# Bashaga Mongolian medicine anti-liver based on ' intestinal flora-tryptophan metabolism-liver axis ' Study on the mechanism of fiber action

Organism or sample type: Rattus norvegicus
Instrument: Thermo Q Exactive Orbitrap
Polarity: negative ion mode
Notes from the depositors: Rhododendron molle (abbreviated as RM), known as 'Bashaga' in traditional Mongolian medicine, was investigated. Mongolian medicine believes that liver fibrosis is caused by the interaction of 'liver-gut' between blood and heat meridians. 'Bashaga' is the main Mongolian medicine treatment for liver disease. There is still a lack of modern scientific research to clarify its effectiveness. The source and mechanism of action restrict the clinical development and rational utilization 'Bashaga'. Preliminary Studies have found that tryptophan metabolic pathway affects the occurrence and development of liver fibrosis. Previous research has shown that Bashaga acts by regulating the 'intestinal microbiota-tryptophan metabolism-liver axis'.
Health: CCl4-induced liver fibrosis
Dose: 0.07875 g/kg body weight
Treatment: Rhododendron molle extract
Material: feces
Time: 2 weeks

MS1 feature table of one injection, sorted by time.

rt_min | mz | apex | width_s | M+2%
3.80 | 441.2971 | 1.0e5 | 9 | -
3.80 | 615.2831 | 9.8e4 | 26 | -
3.84 | 551.3228 | 5.1e5 | 15 | -
3.84 | 437.2543 | 5.1e5 | 28 | -
3.84 | 425.3024 | 4.8e5 | 9 | -
3.84 | 361.0933 | 4.0e5 | 19 | -
3.84 | 297.1707 | 3.2e5 | 34 | -
3.84 | 553.3385 | 2.7e5 | 34 | -
3.84 | 541.3384 | 2.3e5 | 30 | -
3.84 | 333.1375 | 2.1e5 | 26 | -
3.84 | 643.3343 | 1.9e5 | 15 | -
3.84 | 261.1131 | 1.9e5 | 13 | -
3.84 | 291.0910 | 1.7e5 | 19 | -
3.84 | 559.2581 | 1.7e5 | 32 | -
3.84 | 327.1813 | 1.6e5 | 28 | -
3.84 | 267.1239 | 1.5e5 | 30 | -
3.84 | 565.3385 | 1.4e5 | 35 | -
3.84 | 471.1694 | 1.4e5 | 17 | -
3.87 | 223.0969 | 5.6e5 | 9 | -
3.87 | 379.2965 | 4.8e5 | 9 | -
3.87 | 411.2391 | 4.5e5 | 32 | -
3.87 | 489.2527 | 4.1e5 | 11 | -
3.87 | 319.1221 | 3.6e5 | 22 | -
3.87 | 431.0440 | 3.2e5 | 9 | -
3.87 | 483.2055 | 3.2e5 | 28 | -
3.87 | 409.2595 | 3.1e5 | 28 | -
3.87 | 315.1815 | 2.9e5 | 34 | -
3.87 | 461.3234 | 2.6e5 | 6 | -
3.87 | 267.1602 | 2.4e5 | 22 | -
3.87 | 408.2241 | 2.3e5 | 22 | -
3.87 | 537.3079 | 2.2e5 | 43 | -
3.87 | 591.2967 | 2.1e5 | 11 | -
3.87 | 851.3868 | 2.1e5 | 15 | -
3.87 | 413.2173 | 1.8e5 | 15 | -
3.87 | 337.1659 | 1.8e5 | 22 | -
3.87 | 381.1587 | 1.8e5 | 17 | -
3.87 | 419.1844 | 1.8e5 | 19 | -
3.87 | 499.3279 | 1.7e5 | 35 | -
3.87 | 435.2388 | 1.6e5 | 37 | -
3.87 | 353.1607 | 1.4e5 | 11 | -
3.87 | 295.1184 | 1.3e5 | 19 | -
3.87 | 343.1761 | 1.1e5 | 39 | -
3.87 | 397.1867 | 1.1e5 | 21 | -
3.87 | 508.2997 | 8.0e4 | 22 | -
3.91 | 881.3972 | 4.6e5 | 11 | 23
3.91 | 493.2986 | 4.3e5 | 13 | -
3.91 | 381.2284 | 4.1e5 | 30 | -
3.91 | 502.1832 | 4.0e5 | 9 | -
3.91 | 163.0391 | 3.7e5 | 11 | -
3.91 | 420.2140 | 3.7e5 | 9 | -
3.91 | 539.3229 | 2.9e5 | 45 | -
3.91 | 391.1040 | 2.8e5 | 13 | -
3.91 | 265.1446 | 2.6e5 | 15 | -
3.91 | 378.1192 | 2.5e5 | 17 | -
3.91 | 567.3535 | 2.5e5 | 28 | -
3.91 | 575.2875 | 1.9e5 | 17 | -
3.91 | 571.2187 | 1.8e5 | 11 | -
3.91 | 557.2782 | 1.7e5 | 24 | -
3.91 | 345.1920 | 1.5e5 | 24 | -
3.91 | 419.2650 | 1.3e5 | 26 | -
3.91 | 369.1919 | 1.2e5 | 22 | -
3.91 | 402.2218 | 1.2e5 | 34 | -
3.91 | 423.2029 | 9.4e4 | 37 | -
3.95 | 303.2177 | 5.4e5 | 13 | -
3.95 | 515.3130 | 4.8e5 | 13 | -
3.95 | 279.1236 | 3.4e5 | 15 | -
3.95 | 439.1872 | 2.9e5 | 9 | -
3.95 | 483.2375 | 2.3e5 | 11 | -
3.95 | 259.1816 | 2.1e5 | 22 | -
3.95 | 523.2915 | 1.8e5 | 34 | -
3.95 | 465.2488 | 1.6e5 | 17 | -
3.95 | 601.3049 | 1.5e5 | 56 | -
3.95 | 395.2080 | 1.4e5 | 22 | -
3.95 | 407.2077 | 1.1e5 | 24 | -
3.95 | 553.2482 | 1.1e5 | 24 | -
3.95 | 485.2758 | 9.4e4 | 9 | -
3.98 | 419.1352 | 5.6e5 | 11 | -
3.98 | 419.0808 | 5.5e5 | 9 | -
3.98 | 445.2266 | 5.2e5 | 15 | -
3.98 | 637.2761 | 5.1e5 | 15 | -
3.98 | 581.1667 | 4.8e5 | 11 | -
3.98 | 687.2704 | 3.9e5 | 13 | -
3.98 | 948.4242 | 3.7e5 | 9 | -
3.98 | 235.0643 | 3.7e5 | 11 | -
3.98 | 885.4286 | 3.7e5 | 9 | -
3.98 | 409.2230 | 3.4e5 | 37 | -
3.98 | 339.1811 | 3.2e5 | 28 | -
3.98 | 482.2609 | 2.4e5 | 11 | -
3.98 | 599.2136 | 2.4e5 | 13 | -
3.98 | 431.2291 | 1.9e5 | 32 | -
3.98 | 569.2043 | 1.6e5 | 11 | -
3.98 | 585.3091 | 1.5e5 | 60 | -
3.98 | 433.2441 | 1.5e5 | 26 | -
3.98 | 438.2712 | 1.4e5 | 26 | -
3.98 | 450.2347 | 1.2e5 | 24 | -
3.98 | 503.2669 | 1.1e5 | 28 | -
3.98 | 543.3539 | 1.0e5 | 13 | -
3.98 | 542.2968 | 1.0e5 | 35 | -
4.02 | 199.0969 | 5.5e5 | 11 | -
4.02 | 509.3122 | 5.4e5 | 35 | -
4.02 | 424.1612 | 5.1e5 | 9 | -
4.02 | 375.1451 | 4.5e5 | 11 | -
4.02 | 439.2824 | 3.9e5 | 9 | -
4.02 | 470.2295 | 3.9e5 | 9 | -
4.02 | 359.1143 | 3.5e5 | 24 | -
4.02 | 689.2861 | 3.0e5 | 9 | -
4.02 | 299.1863 | 2.6e5 | 30 | -
4.02 | 550.2229 | 2.4e5 | 9 | -
4.02 | 525.3431 | 2.4e5 | 52 | -
4.02 | 429.2515 | 2.3e5 | 13 | -
4.02 | 355.2491 | 2.3e5 | 13 | -
4.02 | 605.2980 | 2.0e5 | 15 | -
4.02 | 329.1969 | 1.2e5 | 43 | -
4.02 | 385.1322 | 1.2e5 | 28 | -
4.02 | 553.3743 | 1.1e5 | 41 | -
4.02 | 417.2284 | 9.9e4 | 37 | -
4.02 | 587.2888 | 9.1e4 | 15 | -
4.06 | 456.2716 | 5.6e5 | 9 | -
4.06 | 227.0920 | 5.2e5 | 9 | -
4.06 | 430.2268 | 4.0e5 | 17 | -
4.06 | 569.2786 | 3.7e5 | 13 | -
4.06 | 343.1187 | 3.1e5 | 13 | -
4.06 | 301.2019 | 2.7e5 | 22 | -
4.06 | 549.3069 | 2.5e5 | 30 | -
4.06 | 406.1143 | 2.4e5 | 13 | -
4.06 | 507.2963 | 2.3e5 | 69 | -
4.06 | 155.1067 | 2.1e5 | 9 | -
4.06 | 545.2783 | 1.8e5 | 37 | -
4.06 | 457.1902 | 1.2e5 | 32 | -
4.06 | 484.2553 | 1.1e5 | 15 | -
4.06 | 567.1875 | 6.9e4 | 19 | -
4.09 | 316.1349 | 3.6e5 | 17 | -
4.09 | 363.2381 | 2.4e5 | 11 | -
4.09 | 459.2410 | 2.1e5 | 15 | -
4.09 | 635.2609 | 2.0e5 | 17 | -
4.09 | 524.3306 | 1.4e5 | 43 | -
4.09 | 599.2895 | 1.2e5 | 52 | -
4.09 | 561.3093 | 1.1e5 | 24 | -
4.09 | 520.3357 | 9.4e4 | 17 | -
4.13 | 139.1117 | 4.8e5 | 11 | -
4.13 | 558.3103 | 4.7e5 | 9 | -
4.13 | 379.2491 | 4.6e5 | 24 | -
4.13 | 427.3176 | 4.0e5 | 6 | -
4.13 | 575.3020 | 3.9e5 | 15 | -
4.13 | 353.2334 | 3.3e5 | 17 | -
4.13 | 440.2749 | 2.9e5 | 15 | -
4.13 | 377.2809 | 2.7e5 | 9 | -
4.13 | 183.1019 | 2.2e5 | 9 | -
4.13 | 419.3129 | 1.9e5 | 17 | -
4.13 | 413.2556 | 1.9e5 | 26 | -
4.13 | 255.1601 | 1.9e5 | 15 | -
4.13 | 309.1345 | 1.8e5 | 11 | -
4.13 | 847.3560 | 1.3e5 | 11 | -
4.13 | 597.1976 | 1.2e5 | 15 | -
4.13 | 467.2109 | 1.1e5 | 37 | -
4.13 | 469.1166 | 1.1e5 | 17 | -
4.13 | 436.2552 | 1.0e5 | 30 | -
4.16 | 583.2945 | 5.2e5 | 15 | -
4.16 | 223.0946 | 4.0e5 | 9 | -
4.16 | 877.3657 | 3.5e5 | 9 | -
4.16 | 521.3122 | 3.2e5 | 43 | -
4.16 | 401.2542 | 2.3e5 | 15 | -
4.16 | 407.2444 | 2.2e5 | 13 | -
4.16 | 544.3127 | 2.1e5 | 35 | -
4.16 | 413.1636 | 1.9e5 | 58 | -
4.16 | 449.1843 | 1.3e5 | 19 | -
4.16 | 295.1549 | 1.3e5 | 13 | -
4.16 | 526.3465 | 1.1e5 | 26 | -
4.16 | 547.2928 | 1.1e5 | 37 | -
4.16 | 463.2903 | 1.1e5 | 15 | -
4.16 | 566.2960 | 1.0e5 | 26 | -
4.16 | 403.1428 | 9.4e4 | 19 | -
4.16 | 447.2386 | 8.8e4 | 24 | -
4.16 | 541.3741 | 8.3e4 | 28 | -
4.20 | 373.2596 | 5.1e5 | 32 | -
4.20 | 249.1128 | 3.8e5 | 7 | -
4.20 | 393.2647 | 2.6e5 | 15 | -
4.20 | 543.2634 | 2.3e5 | 15 | -
4.20 | 269.1759 | 2.1e5 | 15 | -
4.20 | 539.3588 | 1.5e5 | 52 | -
4.20 | 415.2339 | 1.2e5 | 22 | -
4.20 | 439.1794 | 1.2e5 | 13 | -
4.20 | 597.2738 | 1.2e5 | 13 | -
4.20 | 527.3585 | 1.2e5 | 15 | -
4.20 | 525.2525 | 1.1e5 | 67 | -
4.20 | 353.1607 | 5.9e4 | 13 | -
4.24 | 498.2898 | 5.3e5 | 9 | -
4.24 | 519.2964 | 1.5e5 | 45 | -
4.24 | 387.2029 | 1.4e5 | 24 | -
4.24 | 373.3070 | 1.1e5 | 15 | -
4.24 | 425.2546 | 9.1e4 | 34 | -
4.27 | 459.2522 | 5.5e5 | 6 | -
4.27 | 491.2629 | 4.8e5 | 11 | -
4.27 | 486.2709 | 4.2e5 | 11 | -
4.27 | 496.2736 | 4.0e5 | 9 | -
4.27 | 477.2863 | 3.2e5 | 45 | -
4.27 | 449.2543 | 2.8e5 | 22 | -
4.27 | 433.2590 | 2.5e5 | 22 | -
4.27 | 239.0922 | 2.4e5 | 13 | -
4.27 | 213.1127 | 1.8e5 | 13 | -
4.27 | 466.2657 | 1.5e5 | 9 | -
4.27 | 508.2534 | 1.4e5 | 15 | -
4.27 | 461.2496 | 1.3e5 | 17 | -
4.27 | 311.1865 | 1.3e5 | 22 | -
4.27 | 511.2731 | 1.2e5 | 43 | -
4.27 | 386.2267 | 9.0e4 | 15 | -
4.27 | 399.1473 | 8.3e4 | 9 | -
4.31 | 349.2020 | 4.9e5 | 15 | -
4.31 | 491.3017 | 4.5e5 | 54 | -
4.31 | 435.2750 | 2.9e5 | 28 | -
4.31 | 401.2333 | 2.5e5 | 17 | -
4.31 | 417.2496 | 1.4e5 | 19 | -
4.31 | 421.2256 | 1.2e5 | 26 | -
4.31 | 355.2125 | 1.1e5 | 39 | -
4.31 | 483.2959 | 8.6e4 | 28 | -
4.31 | 787.5352 | 6.5e4 | 15 | -
4.34 | 134.8638 | 3.7e5 | 82 | -
4.34 | 467.2322 | 2.0e5 | 15 | -
4.34 | 494.3205 | 1.6e5 | 54 | -
4.34 | 481.2801 | 1.2e5 | 35 | -
4.34 | 149.9934 | 1.2e5 | 11 | -
4.38 | 555.2972 | 5.2e5 | 28 | 15
4.38 | 501.2846 | 3.6e5 | 17 | -
4.38 | 523.3275 | 3.0e5 | 88 | -
4.38 | 551.3587 | 2.9e5 | 26 | -
4.38 | 393.2285 | 2.7e5 | 47 | -
4.38 | 425.3023 | 2.6e5 | 11 | -
4.38 | 347.1507 | 2.5e5 | 19 | -
4.38 | 449.2907 | 1.6e5 | 28 | -
4.38 | 429.1948 | 1.5e5 | 17 | -
4.38 | 469.2636 | 1.2e5 | 11 | -
4.38 | 316.1166 | 8.4e4 | 11 | -
4.41 | 341.1967 | 5.6e5 | 13 | -
4.41 | 492.2578 | 5.5e5 | 11 | -
4.41 | 419.2438 | 5.2e5 | 45 | -
4.41 | 517.0985 | 4.5e5 | 9 | -
4.41 | 279.1600 | 4.2e5 | 9 | -
4.41 | 837.5484 | 3.5e5 | 9 | -
4.41 | 361.2860 | 3.3e5 | 9 | -
4.41 | 193.0895 | 3.1e5 | 9 | -
4.41 | 537.1762 | 2.9e5 | 9 | -
4.41 | 514.3468 | 2.8e5 | 26 | -
4.41 | 521.2331 | 2.3e5 | 9 | -
4.41 | 550.1870 | 2.0e5 | 9 | -
4.41 | 505.2811 | 1.5e5 | 43 | -
4.41 | 101.8197 | 1.2e5 | 9 | -
4.41 | 293.1393 | 1.1e5 | 19 | -
4.41 | 371.1531 | 9.7e4 | 9 | -
4.41 | 391.2130 | 6.8e4 | 32 | -
4.45 | 537.2371 | 4.9e5 | 13 | -
4.45 | 429.3331 | 4.0e5 | 9 | -
4.45 | 507.2046 | 3.8e5 | 9 | -
4.45 | 831.5618 | 3.4e5 | 19 | -
4.45 | 244.0434 | 3.3e5 | 7 | -
4.45 | 813.5516 | 2.5e5 | 15 | -
4.45 | 236.0958 | 2.2e5 | 9 | -
4.45 | 491.2423 | 2.0e5 | 22 | -
4.45 | 471.2748 | 1.9e5 | 15 | -
4.45 | 523.3636 | 1.5e5 | 30 | -
4.45 | 465.2376 | 1.5e5 | 9 | -
4.45 | 351.1815 | 1.4e5 | 26 | -
4.45 | 407.2441 | 1.3e5 | 13 | -
4.45 | 569.3694 | 1.3e5 | 17 | -
4.45 | 530.3334 | 9.1e4 | 13 | -
4.45 | 216.0127 | 7.4e4 | 19 | -
4.49 | 497.3484 | 5.6e5 | 15 | -
4.49 | 583.2950 | 5.4e5 | 11 | -
4.49 | 609.3292 | 3.0e5 | 15 | -
4.49 | 455.2661 | 1.9e5 | 15 | -
4.49 | 411.2063 | 1.9e5 | 9 | -
4.49 | 355.2488 | 1.7e5 | 11 | -
4.49 | 349.1686 | 1.2e5 | 17 | -
4.49 | 573.3086 | 1.0e5 | 19 | -
4.49 | 605.2978 | 9.5e4 | 13 | -
4.49 | 605.2250 | 9.4e4 | 13 | -
4.52 | 461.2910 | 4.6e5 | 39 | -
4.52 | 377.2000 | 3.6e5 | 19 | -
4.52 | 347.1864 | 3.4e5 | 9 | -
4.52 | 531.2974 | 1.8e5 | 47 | -
4.52 | 201.8013 | 1.7e5 | 19 | -
4.52 | 245.8945 | 1.3e5 | 22 | -
4.52 | 259.1814 | 1.1e5 | 13 | -
4.52 | 457.2809 | 1.1e5 | 13 | -
4.52 | 244.0697 | 1.1e5 | 24 | -
4.52 | 541.2834 | 1.0e5 | 39 | -
4.52 | 751.2314 | 8.8e4 | 24 | -
4.52 | 407.1571 | 8.7e4 | 9 | -
4.52 | 587.3252 | 8.6e4 | 28 | -
4.56 | 519.3335 | 4.8e5 | 13 | -
4.56 | 578.2281 | 2.2e5 | 19 | -
4.56 | 171.8333 | 1.8e5 | 150 | -
4.56 | 465.2874 | 1.6e5 | 17 | -
4.56 | 357.2282 | 1.3e5 | 22 | -
4.56 | 506.3207 | 1.2e5 | 26 | -
4.56 | 293.1064 | 8.8e4 | 9 | -
4.59 | 553.2111 | 5.1e5 | 11 | -
4.59 | 415.1786 | 4.8e5 | 19 | -
4.59 | 837.5480 | 3.0e5 | 9 | -
4.59 | 489.2863 | 2.7e5 | 47 | -
4.59 | 397.2258 | 2.5e5 | 11 | -
4.59 | 176.8253 | 2.4e5 | 99 | -
4.59 | 419.2112 | 2.3e5 | 13 | -
4.59 | 435.2868 | 2.1e5 | 9 | -
4.59 | 395.2440 | 2.0e5 | 67 | -
4.59 | 427.3175 | 1.7e5 | 9 | -
4.59 | 873.6073 | 1.7e5 | 17 | -
4.59 | 451.3059 | 1.6e5 | 15 | -
4.59 | 445.1142 | 1.5e5 | 11 | -
4.59 | 580.3124 | 1.4e5 | 13 | -
4.59 | 555.2108 | 1.3e5 | 13 | -
4.59 | 568.1214 | 1.2e5 | 13 | -
4.59 | 549.3431 | 1.1e5 | 26 | -
4.59 | 508.3359 | 1.1e5 | 21 | -
4.59 | 441.1948 | 1.0e5 | 17 | -
4.59 | 486.2248 | 9.5e4 | 15 | -
4.59 | 510.3517 | 7.3e4 | 48 | -
4.63 | 533.3113 | 4.0e5 | 30 | -
4.63 | 371.2438 | 3.5e5 | 30 | -
4.63 | 528.3174 | 3.4e5 | 24 | -
4.63 | 550.3010 | 2.6e5 | 17 | -
4.63 | 895.5929 | 2.5e5 | 15 | -
4.63 | 505.3534 | 2.0e5 | 11 | -
4.63 | 596.1918 | 7.0e4 | 9 | -
4.63 | 316.6364 | 6.3e4 | 21 | -
4.63 | 535.2921 | 5.4e4 | 11 | -
4.67 | 491.1197 | 4.9e5 | 9 | -
4.67 | 224.8030 | 3.7e5 | 37 | -
4.67 | 335.0871 | 3.4e5 | 9 | -
4.67 | 279.6142 | 3.1e5 | 21 | -
4.67 | 226.8008 | 2.3e5 | 39 | -
4.67 | 136.8620 | 2.1e5 | 88 | -
4.67 | 457.9550 | 1.7e5 | 9 | -
4.67 | 459.9520 | 1.5e5 | 9 | -
4.67 | 529.3384 | 1.2e5 | 28 | -
4.67 | 893.5766 | 1.2e5 | 9 | -
4.67 | 345.1370 | 1.0e5 | 13 | -
4.67 | 617.2633 | 1.0e5 | 11 | -
4.67 | 524.2862 | 9.9e4 | 17 | -
4.67 | 499.2368 | 6.7e4 | 15 | -
4.70 | 373.1690 | 4.9e5 | 17 | -
4.70 | 539.2680 | 2.9e5 | 37 | -
4.70 | 537.2543 | 2.8e5 | 17 | -
4.70 | 941.5111 | 2.3e5 | 6 | -
4.70 | 468.2584 | 1.6e5 | 6 | -
4.70 | 441.2412 | 1.4e5 | 22 | -
4.70 | 403.1895 | 1.1e5 | 9 | -
4.70 | 304.9140 | 8.6e4 | 19 | -
4.70 | 557.2776 | 8.1e4 | 28 | -
4.70 | 515.2679 | 7.3e4 | 17 | -
4.74 | 542.3160 | 2.9e5 | 19 | -
4.74 | 457.2961 | 2.5e5 | 11 | -
4.74 | 262.7687 | 2.0e5 | 63 | -
4.74 | 459.0933 | 2.0e5 | 9 | -
4.74 | 509.3483 | 1.9e5 | 97 | -
4.74 | 379.2490 | 1.9e5 | 11 | -
4.74 | 419.2805 | 1.8e5 | 11 | -
4.74 | 529.2830 | 1.5e5 | 13 | -
4.74 | 516.3056 | 1.4e5 | 39 | -
4.74 | 264.7665 | 1.0e5 | 63 | -
4.74 | 525.2891 | 9.3e4 | 22 | -
4.74 | 631.2780 | 8.8e4 | 13 | -
4.74 | 287.7908 | 8.6e4 | 56 | -
4.77 | 459.2753 | 2.6e5 | 15 | -
4.77 | 316.1348 | 2.3e5 | 19 | -
4.77 | 260.7717 | 1.8e5 | 61 | -
4.77 | 280.1159 | 1.6e5 | 15 | -
4.77 | 426.2399 | 1.5e5 | 6 | -
4.77 | 335.2228 | 1.5e5 | 17 | -
4.77 | 206.9721 | 1.3e5 | 104 | -
4.77 | 482.2863 | 1.1e5 | 9 | -
4.77 | 381.1743 | 1.0e5 | 13 | -
4.77 | 617.2981 | 1.0e5 | 13 | -
4.77 | 483.2060 | 7.5e4 | 15 | -
4.77 | 669.2594 | 6.9e4 | 13 | -
4.77 | 228.7983 | 5.4e4 | 15 | -
4.81 | 554.3482 | 4.8e5 | 9 | -
4.81 | 211.1334 | 3.7e5 | 11 | -
4.81 | 526.2478 | 3.3e5 | 9 | -
4.81 | 313.0972 | 2.8e5 | 9 | -
4.81 | 462.3224 | 2.6e5 | 15 | -
4.81 | 359.2804 | 2.4e5 | 15 | -
4.81 | 167.1432 | 2.4e5 | 9 | -
4.81 | 571.3264 | 2.2e5 | 11 | -
4.81 | 399.2371 | 2.1e5 | 22 | -
4.81 | 321.1705 | 1.9e5 | 30 | -
4.81 | 394.2446 | 1.5e5 | 15 | -
4.81 | 406.1902 | 1.2e5 | 9 | -
4.81 | 685.2529 | 1.1e5 | 15 | -
4.81 | 656.2293 | 9.2e4 | 6 | -
4.81 | 581.2424 | 7.2e4 | 11 | -
4.81 | 481.2797 | 5.8e4 | 41 | -
4.81 | 478.2895 | 5.1e4 | 17 | -
4.81 | 427.2697 | 3.7e4 | 22 | -
4.84 | 543.3134 | 2.2e5 | 11 | -
4.84 | 343.2600 | 1.5e5 | 9 | -
4.84 | 541.3153 | 1.2e5 | 11 | -
4.84 | 393.2649 | 1.2e5 | 17 | -
4.84 | 559.3485 | 9.4e4 | 15 | -
4.84 | 557.3129 | 9.4e4 | 22 | -
4.84 | 161.8747 | 7.9e4 | 52 | -
